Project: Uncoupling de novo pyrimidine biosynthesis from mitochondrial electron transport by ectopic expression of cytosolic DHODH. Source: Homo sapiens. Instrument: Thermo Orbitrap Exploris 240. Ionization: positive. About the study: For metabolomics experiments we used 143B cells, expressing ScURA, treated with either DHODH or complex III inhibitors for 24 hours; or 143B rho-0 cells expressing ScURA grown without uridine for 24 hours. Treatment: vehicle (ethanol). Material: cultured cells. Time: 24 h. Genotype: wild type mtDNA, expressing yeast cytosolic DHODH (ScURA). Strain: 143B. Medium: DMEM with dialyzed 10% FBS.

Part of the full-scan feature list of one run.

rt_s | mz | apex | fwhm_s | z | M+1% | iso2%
21 | 276.196 | 1.3e6 | 48 | - | - | -
23 | 100.076 | 4.1e6 | 4 | - | - | -
26 | 104.071 | 1.7e6 | 5 | - | - | -
29 | 104.071 | 1.8e6 | 5 | - | - | -
32 | 100.076 | 3.4e6 | 11 | - | - | -
43 | 171.113 | 1.8e6 | 14 | - | - | -
44 | 104.071 | 2.0e6 | 18 | - | - | -
48 | 100.076 | 2.8e6 | 4 | - | - | -
52 | 171.113 | 1.9e6 | 6 | - | - | -
60 | 171.113 | 1.8e6 | 7 | - | - | -
62 | 100.076 | 2.9e6 | 14 | - | - | -
62 | 104.071 | 2.1e6 | 12 | - | - | -
64 | 492.324 | 1.6e6 | 6 | 1 | 30 | -
65 | 674.463 | 4.4e6 | 7 | 1 | 42 | 9
66 | 391.284 | 6.4e7 | 12 | 1 | 26 | 3
66 | 806.570 | 6.1e6 | 11 | 1 | 46 | -
66 | 680.480 | 3.4e6 | 11 | 1 | 52 | 19
66 | 756.554 | 3.3e6 | 12 | 1 | 49 | -
66 | 663.454 | 2.3e6 | 11 | 1 | 51 | 13
66 | 552.197 | 1.9e6 | 7 | 1 | 40 | 30
66 | 618.400 | 1.7e6 | 7 | 1 | 33 | 9
66 | 478.178 | 1.6e6 | 7 | 1 | 35 | 19
67 | 732.554 | 3.4e7 | 13 | 1 | 44 | 10
67 | 758.570 | 2.7e7 | 12 | 1 | 46 | -
67 | 808.585 | 1.1e7 | 12 | 1 | 51 | -
67 | 782.570 | 1.0e7 | 12 | 1 | 49 | -
67 | 784.586 | 9.6e6 | 12 | 1 | 49 | -
67 | 730.538 | 6.3e6 | 11 | 1 | 43 | -
67 | 706.539 | 6.0e6 | 11 | 1 | 40 | 11
67 | 704.523 | 5.7e6 | 11 | 1 | 39 | -
67 | 703.575 | 3.2e6 | 14 | 1 | 44 | -
67 | 746.570 | 2.8e6 | 12 | 1 | 43 | 14
67 | 149.023 | 2.7e6 | 12 | - | - | -
67 | 718.575 | 2.5e6 | 14 | 1 | 51 | -
67 | 834.601 | 2.4e6 | 12 | 1 | 53 | -
67 | 780.554 | 2.4e6 | 12 | 1 | 52 | -
67 | 794.606 | 2.1e6 | 11 | 1 | 47 | 29
67 | 81.395 | 1.7e6 | 11 | - | - | -
67 | 744.590 | 1.6e6 | 12 | 1 | 53 | -
67 | 744.555 | 1.5e6 | 12 | 1 | 51 | -
67 | 84.286 | 1.3e6 | 11 | - | - | -
67 | 836.617 | 1.3e6 | 11 | - | - | -
68 | 760.585 | 2.6e7 | 12 | 1 | 45 | 13
68 | 786.601 | 2.1e7 | 12 | 1 | 51 | 13
68 | 832.585 | 3.8e6 | 11 | 1 | 53 | -
68 | 768.590 | 2.7e6 | 13 | 1 | 44 | -
68 | 701.560 | 2.6e6 | 12 | 1 | 44 | -
68 | 772.586 | 2.2e6 | 12 | 1 | 50 | 21
68 | 678.507 | 1.7e6 | 11 | 1 | 40 | 9
68 | 792.591 | 1.6e6 | 11 | 1 | 56 | -
68 | 746.606 | 1.6e6 | 13 | - | - | -
68 | 718.539 | 1.3e6 | 10 | 1 | 48 | -
68 | 84.510 | 1.3e6 | 12 | - | - | -
68 | 766.575 | 1.1e6 | 12 | 1 | 65 | -
69 | 610.184 | 1.8e6 | 10 | 1 | 58 | 37
69 | 675.544 | 1.3e6 | 14 | 1 | 52 | -
69 | 766.540 | 1.2e6 | 12 | - | - | -
72 | 279.159 | 1.8e6 | 24 | - | - | -
76 | 393.286 | 1.6e6 | 20 | - | - | -
77 | 311.185 | 2.8e6 | 10 | 1 | 21 | -
77 | 328.212 | 1.3e6 | 10 | 1 | 21 | -
77 | 277.180 | 1.2e6 | 21 | 1 | 24 | -
78 | 397.259 | 1.5e6 | 19 | 1 | 31 | -
80 | 296.258 | 4.1e6 | 19 | 1 | 20 | -
80 | 298.274 | 1.4e6 | 20 | 1 | 25 | -
80 | 259.169 | 1.2e6 | 21 | 1 | 21 | -
81 | 387.180 | 3.5e7 | 17 | 1 | 24 | 3
81 | 404.207 | 3.3e7 | 17 | 1 | 25 | 3
81 | 414.285 | 4.4e6 | 19 | 1 | 26 | 4
81 | 176.071 | 3.1e6 | 4 | - | - | -
81 | 294.206 | 2.4e6 | 21 | 1 | 19 | -
81 | 524.371 | 1.3e6 | 22 | 1 | 33 | -
81 | 221.117 | 1.1e6 | 21 | - | - | -
82 | 192.138 | 5.0e6 | 5 | - | - | -
83 | 160.043 | 7.9e6 | 5 | 1 | 7 | 5
83 | 496.340 | 2.9e6 | 19 | 1 | 27 | 5
84 | 335.106 | 2.1e7 | 8 | 1 | 17 | 4
84 | 280.264 | 2.9e6 | 18 | - | - | -
84 | 267.123 | 2.5e6 | 19 | - | - | -
84 | 183.078 | 1.5e6 | 9 | - | - | -
85 | 158.154 | 3.4e6 | 9 | 1 | 11 | -
85 | 357.088 | 1.9e6 | 9 | 1 | 20 | -
85 | 163.075 | 1.2e6 | 11 | 1 | 15 | -
86 | 192.138 | 6.9e6 | 7 | 1 | 12 | -
86 | 341.196 | 3.0e6 | 18 | 1 | 19 | -
86 | 522.356 | 2.6e6 | 21 | 1 | 30 | -
86 | 207.159 | 1.6e6 | 8 | 1 | 13 | 73
87 | 226.180 | 7.8e6 | 7 | 1 | 13 | -
87 | 244.191 | 6.0e6 | 7 | 1 | 13 | -
87 | 212.095 | 4.5e6 | 17 | - | - | -
88 | 163.133 | 1.4e6 | 7 | - | - | -
90 | 212.164 | 5.6e6 | 5 | 1 | 13 | -
90 | 343.296 | 3.0e6 | 9 | 1 | 21 | -
90 | 182.154 | 4.9e6 | 8 | 1 | 12 | -
90 | 230.175 | 3.2e6 | 6 | 1 | 13 | -
90 | 230.248 | 1.3e6 | 9 | 1 | 15 | -
91 | 300.202 | 1.5e6 | 5 | 1 | 11 | -
91 | 165.112 | 1.1e6 | 5 | - | - | -
92 | 239.149 | 4.2e6 | 4 | 1 | 11 | -
92 | 198.149 | 3.6e6 | 4 | - | - | -
